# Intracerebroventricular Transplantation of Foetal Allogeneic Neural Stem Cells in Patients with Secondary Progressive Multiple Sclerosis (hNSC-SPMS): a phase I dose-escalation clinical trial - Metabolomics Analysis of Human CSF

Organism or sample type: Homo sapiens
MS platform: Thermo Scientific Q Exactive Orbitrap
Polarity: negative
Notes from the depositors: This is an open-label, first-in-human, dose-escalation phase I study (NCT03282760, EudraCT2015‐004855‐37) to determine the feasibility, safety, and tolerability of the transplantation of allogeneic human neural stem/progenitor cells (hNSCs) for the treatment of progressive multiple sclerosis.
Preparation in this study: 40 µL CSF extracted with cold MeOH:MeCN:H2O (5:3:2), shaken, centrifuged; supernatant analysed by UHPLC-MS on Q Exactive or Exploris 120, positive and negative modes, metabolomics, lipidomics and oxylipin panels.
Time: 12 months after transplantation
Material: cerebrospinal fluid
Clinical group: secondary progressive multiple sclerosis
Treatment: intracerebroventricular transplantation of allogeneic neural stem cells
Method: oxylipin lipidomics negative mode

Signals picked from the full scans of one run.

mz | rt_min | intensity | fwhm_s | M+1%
150.0551 | 1.06 | 2.9e4 | 93 | -
262.9456 | 1.06 | 2.6e4 | 7 | -
223.1086 | 1.06 | 2.1e4 | 3 | -
186.1130 | 1.08 | 8.9e4 | 5 | -
240.0642 | 1.08 | 4.7e4 | 43 | -
114.9351 | 1.08 | 4.5e4 | 57 | -
125.0597 | 1.08 | 3.3e4 | 4 | -
151.0697 | 1.08 | 2.9e4 | 64 | -
116.0342 | 1.08 | 2.3e4 | 2 | -
170.0815 | 1.08 | 2.0e4 | 7 | -
139.0158 | 1.08 | 2.6e4 | 7 | -
122.0600 | 1.08 | 2.3e4 | 9 | -
207.1248 | 1.08 | 2.1e4 | 6 | -
175.0137 | 1.09 | 2.0e5 | 4 | -
383.9766 | 1.09 | 7.4e4 | 4 | -
201.0775 | 1.09 | 6.6e4 | 24 | -
243.0847 | 1.09 | 4.3e4 | 4 | -
259.9991 | 1.09 | 2.8e4 | 4 | -
175.9883 | 1.09 | 2.8e4 | 3 | -
185.0426 | 1.10 | 2.5e5 | 4 | -
229.0691 | 1.10 | 1.5e5 | 4 | -
188.9858 | 1.10 | 1.1e5 | 6 | -
257.1007 | 1.10 | 7.1e4 | 3 | -
247.0137 | 1.10 | 6.9e4 | 4 | -
177.0107 | 1.10 | 6.6e4 | 4 | -
361.9947 | 1.10 | 5.5e4 | 4 | -
206.9513 | 1.10 | 4.5e4 | 4 | -
209.9496 | 1.10 | 3.8e4 | 4 | -
237.0145 | 1.10 | 3.6e4 | 4 | -
216.9803 | 1.10 | 3.4e4 | 3 | -
261.9784 | 1.10 | 3.2e4 | 3 | -
219.9786 | 1.10 | 2.7e4 | 2 | -
187.1334 | 1.10 | 2.1e4 | 4 | -
286.9697 | 1.10 | 2.0e4 | 4 | -
141.0547 | 1.11 | 2.1e4 | 5 | -
251.1153 | 1.11 | 2.2e4 | 5 | -
162.0481 | 1.12 | 2.1e4 | 4 | -
172.0509 | 1.13 | 2.3e4 | 12 | -
203.0012 | 1.13 | 4.0e4 | 5 | -
214.0733 | 1.13 | 2.5e4 | 7 | -
170.8325 | 1.13 | 2.2e4 | 6 | -
188.0924 | 1.13 | 2.2e4 | 3 | -
172.9905 | 1.14 | 6.6e4 | 7 | -
155.0705 | 1.14 | 2.4e4 | 21 | -
205.0979 | 1.14 | 2.3e4 | 2 | -
212.0937 | 1.14 | 2.0e4 | 7 | -
263.1041 | 1.15 | 1.3e5 | 6 | -
254.9266 | 1.15 | 3.3e4 | 58 | -
204.0888 | 1.15 | 2.5e4 | 8 | -
200.0935 | 1.15 | 2.4e4 | 16 | -
227.0934 | 1.15 | 2.3e4 | 18 | -
155.8925 | 1.15 | 2.0e4 | 3 | -
260.1156 | 1.15 | 2.6e4 | 11 | -
256.1207 | 1.15 | 2.3e4 | 9 | -
177.0399 | 1.15 | 2.1e4 | 5 | -
244.9977 | 1.17 | 3.8e4 | 5 | -
169.0862 | 1.17 | 2.5e4 | 26 | -
179.0707 | 1.17 | 2.3e4 | 6 | -
163.0507 | 1.17 | 2.3e4 | 13 | -
137.0458 | 1.17 | 2.1e4 | 4 | -
158.0352 | 1.17 | 2.3e4 | 6 | -
125.8913 | 1.17 | 2.2e4 | 6 | -
156.0770 | 1.17 | 2.2e4 | 9 | -
164.9563 | 1.18 | 5.8e4 | 82 | -
212.0020 | 1.18 | 3.5e4 | 6 | -
257.1759 | 1.18 | 2.2e4 | 33 | -
274.1315 | 1.19 | 2.4e4 | 7 | -
259.9466 | 1.19 | 2.0e4 | 3 | -
140.0581 | 1.21 | 3.6e4 | 65 | -
186.0668 | 1.21 | 2.0e4 | 4 | -
225.0074 | 1.21 | 2.1e5 | 7 | -
187.1335 | 1.21 | 2.3e4 | 2 | -
226.0068 | 1.23 | 2.9e4 | 6 | -
178.0504 | 1.23 | 3.4e4 | 10 | -
259.0139 | 1.23 | 2.4e4 | 5 | -
197.0426 | 1.24 | 8.3e4 | 11 | -
222.1246 | 1.24 | 5.3e4 | 66 | -
187.0138 | 1.24 | 4.8e4 | 11 | -
241.0692 | 1.24 | 3.7e4 | 13 | -
210.1245 | 1.24 | 3.3e4 | 63 | -
271.2283 | 1.24 | 2.0e4 | 7 | -
108.0555 | 1.25 | 2.4e4 | 18 | -
273.1359 | 1.25 | 2.0e4 | 3 | -
339.9198 | 1.25 | 4.6e4 | 73 | -
224.1404 | 1.25 | 1.9e4 | 8 | -
125.8986 | 1.25 | 1.9e4 | 3 | -
226.9660 | 1.26 | 2.1e4 | 3 | -
237.1357 | 1.26 | 1.9e4 | 6 | -
252.1356 | 1.27 | 2.5e4 | 40 | -
196.8847 | 1.27 | 2.2e4 | 3 | -
155.9019 | 1.27 | 2.0e4 | 6 | -
267.0726 | 1.27 | 2.0e4 | 8 | -
181.8969 | 1.28 | 3.3e4 | 66 | -
229.1443 | 1.28 | 2.0e4 | 6 | -
245.9833 | 1.29 | 2.0e4 | 3 | -
660.0008 | 1.29 | 2.0e4 | 10 | -
155.8925 | 1.29 | 2.1e4 | 8 | -
225.8972 | 1.30 | 2.9e4 | 29 | -
256.1305 | 1.30 | 2.0e4 | 4 | -
303.9890 | 1.31 | 5.0e4 | 39 | -
329.9013 | 1.31 | 3.9e4 | 70 | -
150.9819 | 1.31 | 3.9e4 | 57 | -
128.0706 | 1.31 | 3.2e4 | 78 | -
645.1315 | 1.31 | 2.1e4 | 6 | -
661.9983 | 1.31 | 2.0e4 | 9 | -
209.1292 | 1.31 | 3.1e4 | 78 | -
199.0580 | 1.31 | 2.4e4 | 3 | -
263.1517 | 1.31 | 2.4e4 | 18 | -
190.9279 | 1.32 | 1.3e5 | 63 | -
310.8546 | 1.32 | 2.4e4 | 18 | -
118.9316 | 1.32 | 2.0e4 | 11 | -
186.1130 | 1.33 | 1.3e5 | 6 | -
241.1194 | 1.33 | 4.0e4 | 64 | -
184.0973 | 1.33 | 3.1e4 | 64 | -
297.9011 | 1.33 | 2.9e4 | 21 | -
156.9985 | 1.33 | 2.2e4 | 25 | -
447.0645 | 1.33 | 2.1e4 | 16 | -
237.1243 | 1.33 | 2.1e4 | 2 | -
260.9164 | 1.33 | 2.2e4 | 16 | -
206.9723 | 1.34 | 4.3e4 | 60 | -
365.8884 | 1.34 | 2.9e4 | 29 | -
175.0870 | 1.34 | 2.3e4 | 8 | -
326.9036 | 1.34 | 2.1e4 | 9 | -
181.0613 | 1.34 | 2.0e4 | 12 | -
145.9298 | 1.35 | 4.4e4 | 60 | -
198.9359 | 1.35 | 2.6e4 | 16 | -
241.1094 | 1.35 | 2.3e4 | 24 | -
251.1152 | 1.35 | 2.1e4 | 14 | -
229.8742 | 1.35 | 2.0e4 | 14 | -
102.9475 | 1.35 | 5.5e4 | 64 | -
182.0817 | 1.35 | 3.8e4 | 110 | -
281.9502 | 1.35 | 2.7e4 | 19 | -
587.9789 | 1.35 | 2.6e4 | 15 | -
176.9979 | 1.35 | 2.5e4 | 12 | -
207.8364 | 1.35 | 2.4e4 | 12 | -
202.9645 | 1.35 | 2.2e4 | 5 | -
245.9833 | 1.35 | 2.0e4 | 8 | -
118.0579 | 1.35 | 2.0e4 | 4 | -
150.0120 | 1.35 | 1.9e4 | 5 | -
235.9261 | 1.36 | 1.5e5 | 65 | -
255.1352 | 1.36 | 3.3e4 | 69 | -
585.9819 | 1.36 | 2.8e4 | 15 | -
205.8394 | 1.36 | 2.2e4 | 11 | -
195.0883 | 1.36 | 2.0e4 | 4 | -
254.9170 | 1.37 | 2.0e4 | 4 | -
123.9453 | 1.37 | 2.5e4 | 48 | -
596.0106 | 1.37 | 2.5e4 | 13 | -
152.9037 | 1.37 | 2.2e4 | 13 | -
136.8935 | 1.38 | 4.1e4 | 9 | -
249.9783 | 1.38 | 3.2e4 | 24 | -
177.1027 | 1.39 | 2.2e4 | 15 | -
154.9953 | 1.39 | 2.0e4 | 9 | -
160.0871 | 1.39 | 1.9e4 | 4 | -
584.1390 | 1.39 | 1.9e4 | 15 | -
266.1513 | 1.40 | 2.1e4 | 28 | -
174.8866 | 1.40 | 1.9e4 | 2 | -
152.9776 | 1.41 | 5.8e4 | 69 | -
286.9699 | 1.41 | 2.0e4 | 23 | -
204.9660 | 1.41 | 1.9e4 | 4 | -
178.9771 | 1.41 | 1.7e5 | 64 | -
146.9377 | 1.41 | 1.6e5 | 63 | -
188.9486 | 1.41 | 3.8e4 | 67 | -
197.9019 | 1.41 | 3.2e4 | 54 | -
551.1484 | 1.41 | 2.4e4 | 22 | -
141.0547 | 1.41 | 2.2e4 | 17 | -
229.1443 | 1.41 | 2.1e4 | 4 | -
155.8924 | 1.42 | 2.4e4 | 27 | -
138.0743 | 1.42 | 2.0e4 | 4 | -
248.1406 | 1.42 | 3.4e4 | 65 | -
257.9137 | 1.42 | 2.7e4 | 55 | -
231.9675 | 1.42 | 2.6e4 | 57 | -
117.0447 | 1.42 | 2.1e4 | 7 | -
154.9178 | 1.42 | 1.9e4 | 6 | -
180.9233 | 1.43 | 2.6e4 | 19 | -
136.8935 | 1.44 | 3.6e4 | 17 | -
175.9588 | 1.44 | 2.8e4 | 27 | -
190.9493 | 1.44 | 2.2e4 | 13 | -
196.8847 | 1.44 | 2.1e4 | 22 | -
309.8567 | 1.44 | 2.0e4 | 7 | -
189.0075 | 1.45 | 3.7e4 | 25 | -
236.1405 | 1.45 | 4.9e4 | 65 | -
132.0656 | 1.45 | 2.8e4 | 48 | -
146.0238 | 1.45 | 2.7e4 | 8 | -
239.1401 | 1.45 | 2.2e4 | 15 | -
177.1026 | 1.45 | 2.1e4 | 39 | -
140.0707 | 1.46 | 1.2e5 | 81 | -
181.0976 | 1.46 | 7.9e4 | 75 | -
225.1243 | 1.46 | 3.2e4 | 57 | -
213.1242 | 1.46 | 2.6e4 | 36 | -
310.9313 | 1.46 | 2.3e4 | 12 | -
180.9120 | 1.46 | 2.3e4 | 28 | -
193.0977 | 1.47 | 4.4e4 | 70 | -
291.8848 | 1.47 | 3.3e4 | 12 | -
170.0815 | 1.47 | 2.6e4 | 41 | -
108.0442 | 1.47 | 6.6e4 | 74 | -
267.0725 | 1.47 | 2.1e4 | 6 | -
300.9996 | 1.48 | 4.7e4 | 6 | -
144.9584 | 1.48 | 4.3e4 | 73 | -
329.8590 | 1.48 | 2.4e4 | 4 | -
328.9951 | 1.48 | 2.2e4 | 5 | -
250.1562 | 1.48 | 2.2e4 | 15 | -
167.0194 | 1.49 | 1.0e5 | 6 | -
355.9691 | 1.49 | 3.9e4 | 6 | -
213.0253 | 1.49 | 2.0e5 | 6 | -
411.9590 | 1.49 | 1.6e5 | 6 | 19
311.9430 | 1.49 | 1.3e5 | 7 | -
312.9510 | 1.49 | 1.1e5 | 6 | -
357.9485 | 1.49 | 6.3e4 | 7 | -
315.9489 | 1.49 | 5.2e4 | 6 | -
301.9141 | 1.49 | 4.1e4 | 7 | -
255.9529 | 1.49 | 4.0e4 | 6 | -
403.9723 | 1.49 | 3.7e4 | 6 | -
283.9479 | 1.49 | 2.6e4 | 6 | -
329.9536 | 1.50 | 1.2e5 | 7 | -
302.9958 | 1.50 | 4.2e4 | 6 | -
207.1135 | 1.50 | 3.5e4 | 69 | -
238.1197 | 1.50 | 3.0e4 | 40 | -
284.9556 | 1.50 | 2.5e4 | 5 | -
347.9198 | 1.50 | 2.3e4 | 4 | -
447.0831 | 1.50 | 2.2e4 | 3 | -
337.8908 | 1.50 | 1.9e4 | 4 | -
234.1248 | 1.51 | 3.8e4 | 64 | -
479.9705 | 1.51 | 3.0e4 | 4 | -
179.0708 | 1.51 | 2.1e4 | 12 | -
153.1024 | 1.52 | 7.3e4 | 72 | -
155.9505 | 1.52 | 2.1e4 | 12 | -
327.8621 | 1.52 | 2.0e4 | 6 | -
183.1133 | 1.53 | 5.8e4 | 69 | -
173.0714 | 1.53 | 2.1e4 | 10 | -
125.0709 | 1.54 | 2.2e5 | 66 | -
163.0869 | 1.54 | 7.4e4 | 70 | -
131.0604 | 1.54 | 4.6e4 | 67 | -
250.1199 | 1.54 | 2.6e4 | 28 | -
264.1356 | 1.54 | 2.1e4 | 5 | -
146.9603 | 1.55 | 1.7e5 | 75 | -
171.0768 | 1.55 | 4.2e4 | 60 | -
156.0658 | 1.55 | 3.7e4 | 62 | -
139.0867 | 1.55 | 3.0e4 | 72 | -
256.1304 | 1.55 | 2.5e4 | 29 | -
122.0600 | 1.55 | 2.4e4 | 37 | -
263.1516 | 1.55 | 2.2e4 | 3 | -
168.0659 | 1.55 | 2.7e4 | 69 | -
242.0555 | 1.55 | 2.6e4 | 39 | -
122.0237 | 1.55 | 2.4e4 | 46 | -
223.1086 | 1.56 | 2.5e4 | 38 | -
175.0870 | 1.57 | 2.5e4 | 17 | -
118.9651 | 1.57 | 2.5e4 | 56 | -
224.0315 | 1.58 | 6.3e4 | 2 | -
307.8562 | 1.58 | 3.0e4 | 42 | -
204.9657 | 1.58 | 2.2e4 | 19 | -
248.1154 | 1.58 | 1.9e4 | 7 | -
137.0710 | 1.59 | 2.1e5 | 72 | -
170.0928 | 1.59 | 4.7e4 | 64 | -
148.9178 | 1.59 | 3.6e4 | 142 | -
232.1092 | 1.59 | 3.4e4 | 62 | -
281.9502 | 1.59 | 2.9e4 | 36 | -
155.0705 | 1.59 | 2.0e4 | 14 | -
155.0817 | 1.60 | 1.5e5 | 68 | -
105.0445 | 1.60 | 7.9e4 | 72 | -
183.0769 | 1.60 | 6.6e4 | 68 | -
152.9036 | 1.60 | 2.2e4 | 18 | -
131.0703 | 1.61 | 1.8e5 | 17 | -
143.0816 | 1.61 | 3.8e4 | 58 | -
110.0599 | 1.61 | 2.2e4 | 20 | -
127.0866 | 1.61 | 2.3e5 | 65 | -
182.0929 | 1.61 | 8.6e4 | 66 | -
132.0444 | 1.61 | 2.6e4 | 70 | -
271.2282 | 1.61 | 2.3e4 | 30 | -
250.1561 | 1.61 | 2.0e4 | 7 | -
159.0556 | 1.61 | 2.0e4 | 8 | -
126.0549 | 1.62 | 1.5e5 | 74 | -
209.0929 | 1.62 | 3.2e4 | 66 | -
263.1517 | 1.62 | 2.0e4 | 7 | -
196.8942 | 1.62 | 3.9e4 | 72 | -
127.8691 | 1.62 | 3.3e4 | 22 | -
199.1084 | 1.62 | 2.1e4 | 35 | -
277.1310 | 1.62 | 2.0e4 | 6 | -
239.1401 | 1.62 | 1.9e4 | 5 | -
164.0822 | 1.63 | 1.9e5 | 70 | -
135.0553 | 1.63 | 9.9e4 | 66 | -
141.0660 | 1.63 | 9.1e4 | 71 | -
179.9356 | 1.63 | 8.2e4 | 57 | -
208.1088 | 1.63 | 7.6e4 | 67 | -
146.0814 | 1.63 | 3.7e4 | 57 | -
212.1039 | 1.63 | 3.2e4 | 60 | -
263.1153 | 1.63 | 2.1e4 | 6 | -
264.1356 | 1.63 | 2.0e4 | 6 | -
179.0820 | 1.64 | 7.4e4 | 66 | -
185.0926 | 1.64 | 3.2e4 | 62 | -
172.0972 | 1.64 | 2.8e4 | 28 | -
114.0742 | 1.64 | 2.5e4 | 34 | -
245.9833 | 1.64 | 2.1e4 | 4 | -
229.0688 | 1.64 | 2.7e4 | 68 | -
165.0661 | 1.65 | 9.9e4 | 66 | -
233.1043 | 1.65 | 6.0e4 | 31 | -
161.0712 | 1.65 | 3.9e4 | 68 | -
140.0819 | 1.65 | 3.2e4 | 67 | -
195.0883 | 1.65 | 2.5e4 | 22 | -
149.0711 | 1.66 | 1.5e5 | 71 | -
138.0550 | 1.66 | 1.4e5 | 68 | -
153.0661 | 1.66 | 1.0e5 | 68 | -
169.0975 | 1.66 | 7.2e4 | 70 | -
247.1201 | 1.66 | 5.6e4 | 65 | -
154.0977 | 1.66 | 4.2e4 | 68 | -
198.0880 | 1.66 | 4.0e4 | 65 | -
183.9123 | 1.66 | 3.4e4 | 41 | -
163.0506 | 1.66 | 2.7e4 | 25 | -
176.0459 | 1.66 | 2.6e4 | 24 | -
246.1250 | 1.66 | 2.3e4 | 10 | -
246.0999 | 1.66 | 2.0e4 | 14 | -
142.0612 | 1.66 | 1.9e4 | 5 | -
167.0818 | 1.66 | 1.0e5 | 68 | -
143.0453 | 1.66 | 9.6e4 | 76 | -
168.0771 | 1.66 | 8.4e4 | 66 | -
168.1135 | 1.66 | 5.7e4 | 62 | -
297.9010 | 1.66 | 2.5e4 | 18 | -
241.8921 | 1.66 | 2.5e4 | 18 | -
116.0341 | 1.66 | 2.4e4 | 38 | -
156.0769 | 1.66 | 2.4e4 | 29 | -
213.0883 | 1.66 | 2.1e4 | 7 | -
116.9199 | 1.66 | 2.1e4 | 4 | -
129.0295 | 1.66 | 2.0e4 | 22 | -
123.0553 | 1.67 | 2.2e5 | 74 | -
111.0552 | 1.67 | 5.6e4 | 71 | -
191.0568 | 1.67 | 2.9e4 | 22 | -
213.1130 | 1.67 | 2.2e4 | 3 | -
369.9604 | 1.67 | 2.0e4 | 3 | -
194.0930 | 1.68 | 1.2e5 | 66 | -
119.0337 | 1.68 | 7.4e4 | 19 | -
141.0296 | 1.68 | 2.8e4 | 23 | -
207.1247 | 1.68 | 2.6e4 | 31 | -
137.0458 | 1.68 | 2.6e4 | 31 | -
248.1154 | 1.68 | 2.5e4 | 7 | -
291.8842 | 1.68 | 2.3e4 | 2 | -
165.0854 | 1.68 | 2.1e4 | 4 | -
365.8883 | 1.68 | 2.0e4 | 15 | -
224.0315 | 1.68 | 5.9e4 | 4 | -
157.0611 | 1.68 | 4.0e4 | 64 | -
251.1151 | 1.68 | 2.6e4 | 26 | -
225.8972 | 1.69 | 2.2e4 | 23 | -
584.1389 | 1.69 | 2.1e4 | 6 | -
160.8412 | 1.69 | 2.0e4 | 3 | -
379.9064 | 1.69 | 1.9e4 | 3 | -
208.0725 | 1.70 | 2.1e4 | 6 | -
249.9783 | 1.70 | 1.9e4 | 4 | -
173.0713 | 1.70 | 1.9e4 | 5 | -
222.0883 | 1.70 | 4.4e4 | 31 | -
129.0658 | 1.70 | 4.0e4 | 55 | -
151.0392 | 1.70 | 3.6e4 | 14 | -
202.1081 | 1.70 | 3.2e4 | 60 | -
149.0347 | 1.70 | 3.0e4 | 53 | -
147.0555 | 1.71 | 7.4e4 | 69 | -
228.0889 | 1.71 | 3.1e4 | 24 | -
235.9182 | 1.71 | 2.3e4 | 48 | -
198.9359 | 1.72 | 2.4e4 | 19 | -
202.9645 | 1.72 | 2.2e4 | 14 | -
205.0979 | 1.72 | 2.5e4 | 48 | -
136.0158 | 1.72 | 2.1e4 | 5 | -
239.9031 | 1.73 | 5.6e4 | 59 | -
233.9467 | 1.73 | 3.6e4 | 71 | -
138.0298 | 1.73 | 3.0e4 | 33 | -
263.1153 | 1.73 | 2.0e4 | 10 | -
197.0927 | 1.74 | 5.8e4 | 69 | -
136.8932 | 1.74 | 2.9e4 | 2 | -
154.9274 | 1.74 | 2.1e4 | 32 | -
112.0392 | 1.74 | 6.1e4 | 115 | -
210.0881 | 1.74 | 4.1e4 | 34 | -
218.0933 | 1.74 | 3.9e4 | 62 | -
150.0300 | 1.74 | 3.2e4 | 33 | -
209.1041 | 1.74 | 3.1e4 | 59 | -
196.0723 | 1.74 | 3.0e4 | 21 | -
190.0617 | 1.74 | 2.9e4 | 26 | -
237.0993 | 1.74 | 2.7e4 | 36 | -
585.9818 | 1.74 | 2.1e4 | 13 | -
245.9833 | 1.74 | 2.0e4 | 9 | -
206.0931 | 1.75 | 9.3e4 | 66 | -
192.0774 | 1.75 | 7.2e4 | 64 | -
192.1137 | 1.75 | 4.2e4 | 66 | -
122.0712 | 1.75 | 2.8e4 | 64 | -
211.1085 | 1.75 | 2.7e4 | 57 | -
207.9308 | 1.76 | 1.5e5 | 62 | -
164.9304 | 1.76 | 3.7e4 | 67 | -
310.8546 | 1.76 | 3.0e4 | 29 | -
181.0613 | 1.76 | 2.6e4 | 23 | -
152.0820 | 1.76 | 4.1e4 | 66 | -
224.1039 | 1.76 | 3.8e4 | 62 | -
136.8928 | 1.76 | 3.0e4 | 3 | -
596.0107 | 1.76 | 2.4e4 | 9 | -
217.0727 | 1.76 | 2.3e4 | 17 | -
181.0723 | 1.76 | 2.0e4 | 5 | -
220.1090 | 1.77 | 7.4e4 | 64 | -
188.0824 | 1.77 | 7.1e4 | 67 | -
221.1042 | 1.77 | 6.8e4 | 64 | -
196.1087 | 1.77 | 6.4e4 | 65 | -
179.1013 | 1.77 | 5.8e4 | 63 | -
235.1200 | 1.77 | 5.8e4 | 65 | -
191.0821 | 1.77 | 3.9e4 | 61 | -
160.0872 | 1.77 | 2.5e4 | 17 | -
262.1312 | 1.77 | 2.1e4 | 18 | -
266.1513 | 1.77 | 2.1e4 | 6 | -
